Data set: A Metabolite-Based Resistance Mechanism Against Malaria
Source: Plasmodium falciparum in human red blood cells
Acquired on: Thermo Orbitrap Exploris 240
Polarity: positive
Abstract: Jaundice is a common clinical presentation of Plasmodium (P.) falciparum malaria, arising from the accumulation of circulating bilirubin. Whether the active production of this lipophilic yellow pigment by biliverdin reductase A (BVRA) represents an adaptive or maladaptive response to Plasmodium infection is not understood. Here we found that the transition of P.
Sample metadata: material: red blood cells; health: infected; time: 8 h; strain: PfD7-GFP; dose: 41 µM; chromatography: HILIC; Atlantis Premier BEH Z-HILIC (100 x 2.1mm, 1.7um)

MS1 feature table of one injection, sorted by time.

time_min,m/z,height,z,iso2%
17.25,887.9975,2.2e5,-,-
17.25,795.6841,2.2e5,-,-
17.25,890.1750,2.1e5,-,-
17.25,756.4999,2.0e5,-,-
17.25,88.5679,1.9e5,-,-
17.25,848.0520,1.8e5,-,-
17.25,886.2897,1.7e5,-,-
17.25,88.5562,1.7e5,-,-
17.25,836.4405,1.6e5,-,-
17.25,894.6401,1.5e5,-,-
17.25,805.3698,1.5e5,-,-
17.25,760.4980,1.4e5,-,-
17.25,98.9678,1.3e5,-,-
17.27,858.3368,4.1e5,-,-
17.27,892.2324,3.1e5,-,-
17.27,795.4722,2.5e5,-,-
17.27,894.0537,2.4e5,-,-
17.27,888.9994,2.4e5,-,-
17.27,858.4486,2.4e5,-,-
17.27,892.8191,2.4e5,-,-
17.27,779.4264,2.3e5,-,-
17.27,893.5861,2.2e5,1,-
17.27,793.3129,2.2e5,-,-
17.27,839.3320,2.0e5,3,-
17.27,838.4984,2.0e5,-,-
17.27,845.1615,1.9e5,-,-
17.27,887.5849,1.4e5,-,-
17.27,794.4204,1.4e5,-,-
17.27,897.9910,1.3e5,-,-
17.28,757.0504,6.0e5,-,-
17.28,891.5867,3.3e5,-,-
17.28,888.1147,3.3e5,-,-
17.28,721.0961,3.1e5,-,-
17.28,840.8320,3.0e5,-,-
17.28,893.7006,2.7e5,-,-
17.28,758.1000,2.2e5,-,-
17.28,858.1700,2.2e5,-,-
17.28,887.4076,1.9e5,-,-
17.28,796.6303,1.9e5,-,-
17.28,837.7744,1.5e5,-,-
17.28,802.5762,1.5e5,-,-
17.28,98.9613,1.2e5,-,-
17.28,897.6414,1.0e5,-,-
17.30,802.3123,3.6e5,-,-
17.30,893.8180,2.6e5,-,-
17.30,802.4171,2.5e5,-,-
17.30,794.6297,2.5e5,-,-
17.30,793.9978,2.5e5,-,-
17.30,885.4669,2.1e5,-,-
17.30,813.3192,2.0e5,-,-
17.30,847.2158,1.5e5,-,-
17.30,896.3476,1.4e5,-,-
17.30,798.6844,1.4e5,-,-
17.30,98.9810,1.2e5,-,-
17.30,192.9759,1.1e5,-,-
17.31,759.5513,4.9e5,-,-
17.31,841.9449,3.4e5,1,-
17.31,846.9949,3.2e5,-,-
17.31,795.5786,3.1e5,-,-
17.31,888.9382,2.4e5,-,-
17.31,850.6132,2.0e5,-,-
17.31,794.1548,2.0e5,-,-
17.31,837.8298,2.0e5,-,-
17.31,837.0530,1.9e5,3,-
17.31,759.1490,1.8e5,-,-
17.31,896.2876,1.6e5,-,-
17.31,802.1025,1.4e5,-,-
17.31,885.3501,1.4e5,-,-
17.31,847.8837,1.4e5,-,-
17.33,839.0531,3.9e5,-,-
17.33,894.5242,3.8e5,-,-
17.33,797.8418,3.5e5,-,-
17.33,805.7933,3.0e5,-,-
17.33,891.5279,2.9e5,-,-
17.33,843.2194,2.8e5,-,-
17.33,891.4690,2.6e5,-,-
17.33,758.3497,2.5e5,-,-
17.33,844.8293,2.4e5,-,-
17.33,839.9422,2.3e5,-,-
17.33,795.3152,2.1e5,-,-
17.33,846.3851,1.8e5,-,-
17.33,888.3504,1.6e5,-,-
17.33,801.3123,1.5e5,-,-
17.33,98.9744,1.5e5,-,-
17.33,896.4063,1.4e5,-,-
17.33,887.8158,1.3e5,-,-
17.33,894.7030,1.2e5,-,-
17.34,844.3840,4.9e5,-,-
17.34,842.0551,3.2e5,-,-
17.34,894.1705,2.8e5,-,-
17.34,813.1094,2.4e5,-,-
17.34,843.1637,2.3e5,-,-
17.34,843.3309,2.3e5,-,-
17.34,802.6812,1.9e5,-,-
17.34,894.7616,1.8e5,-,-
17.34,805.4783,1.7e5,-,-
17.34,896.8775,1.5e5,-,-
17.34,837.5523,1.4e5,-,-
17.34,850.0558,1.3e5,-,-
17.34,887.1729,1.3e5,-,-
17.36,850.5034,3.5e5,-,-
17.36,839.7763,3.1e5,1,-
17.36,857.2677,2.9e5,-,-
17.36,894.4061,2.7e5,-,-
17.36,894.4660,2.6e5,-,-
17.36,758.5005,2.6e5,-,-
17.36,723.2392,2.3e5,-,-
17.36,805.7401,2.2e5,-,-
17.36,838.5546,2.1e5,-,-
17.36,798.7891,2.0e5,-,-
17.36,889.1170,1.8e5,-,-
17.36,887.2331,1.8e5,-,-
17.36,802.1555,1.5e5,-,-
17.37,839.1089,3.4e5,-,-
17.37,887.3491,2.5e5,-,-
17.37,794.5772,2.3e5,-,-
17.37,759.2002,2.2e5,-,-
17.37,896.4671,2.1e5,-,-
17.37,838.3313,2.0e5,-,-
17.37,839.1641,1.8e5,-,-
17.37,887.5277,1.8e5,-,-
17.37,813.0037,1.6e5,-,-
17.37,760.4469,1.3e5,-,-
17.37,754.4484,1.3e5,-,-
17.37,886.5258,1.1e5,-,-
17.39,892.8786,3.4e5,1,-
17.39,837.2172,2.1e5,-,-
17.39,892.7617,1.9e5,-,-
17.39,836.2750,1.3e5,-,-
17.39,857.8699,1.2e5,-,-
17.40,758.1508,2.1e5,-,-
17.40,889.4094,1.3e5,-,-
17.40,779.4268,9.8e4,-,-
17.40,210.1097,9.6e4,-,-
17.42,837.7779,1.4e5,3,-
17.42,90.0911,1.1e5,-,-
17.43,190.9790,1.8e5,-,-
17.43,888.9965,1.8e5,-,-
17.43,765.3543,1.6e5,-,-
17.43,721.0481,1.4e5,-,-
17.43,758.4500,1.2e5,-,-
17.43,845.9385,1.1e5,-,-
17.43,837.8863,1.0e5,-,-
17.43,847.9406,1.0e5,-,-
17.43,757.8495,7.8e4,-,-
17.43,896.9953,7.7e4,-,-
17.45,800.6301,2.0e5,-,-
17.45,794.0522,2.0e5,1,-
17.45,889.3502,1.8e5,-,-
17.45,755.0012,1.6e5,-,-
17.45,842.8884,1.6e5,-,-
17.45,858.5048,1.2e5,-,-
17.45,892.3523,1.1e5,-,-
17.48,194.9748,7.5e4,-,-
17.50,843.1684,7.5e4,-,-
17.51,194.1173,3.1e5,-,-
17.51,83.0601,2.0e5,-,-
17.51,143.1541,1.3e5,-,-
17.51,893.8194,1.2e5,-,-
17.51,844.7730,1.1e5,-,-
17.51,846.9398,1.0e5,-,-
17.51,69.0446,6.8e4,-,-
17.54,893.9956,1.5e5,-,-
17.54,796.1042,7.5e4,-,-
17.56,156.1493,8.7e4,-,-
17.57,139.1228,2.6e5,-,-
17.60,115.1228,6.2e5,1,-
17.60,72.0807,3.0e5,-,-
17.60,184.1806,2.4e5,1,-
17.60,182.1649,1.1e5,-,-
17.60,117.1385,9.0e4,-,-
17.60,75.0933,7.9e4,-,-
17.60,159.1490,6.8e4,-,-
17.62,113.1071,5.3e5,1,-
17.62,116.1068,1.2e5,-,-
17.63,102.1275,3.7e5,-,-
17.63,88.0755,3.3e5,-,-
17.63,167.1540,1.8e5,-,-
17.63,74.0966,1.6e5,-,-
17.73,102.1275,3.4e5,-,-
17.74,72.0807,2.5e5,-,-
18.10,123.0550,2.8e5,-,-
18.19,88.0755,2.3e5,-,-
18.27,111.0914,5.5e5,-,-
18.27,115.1227,3.2e5,-,-
18.36,115.1227,2.9e5,-,-
18.41,194.1172,1.4e5,-,-
18.59,194.1172,1.5e5,-,-
18.98,194.1172,1.4e5,-,-
19.21,194.1172,1.5e5,-,-
19.53,194.1171,1.6e5,-,-
19.58,74.0948,7.5e4,-,-
19.76,194.1171,1.6e5,-,-
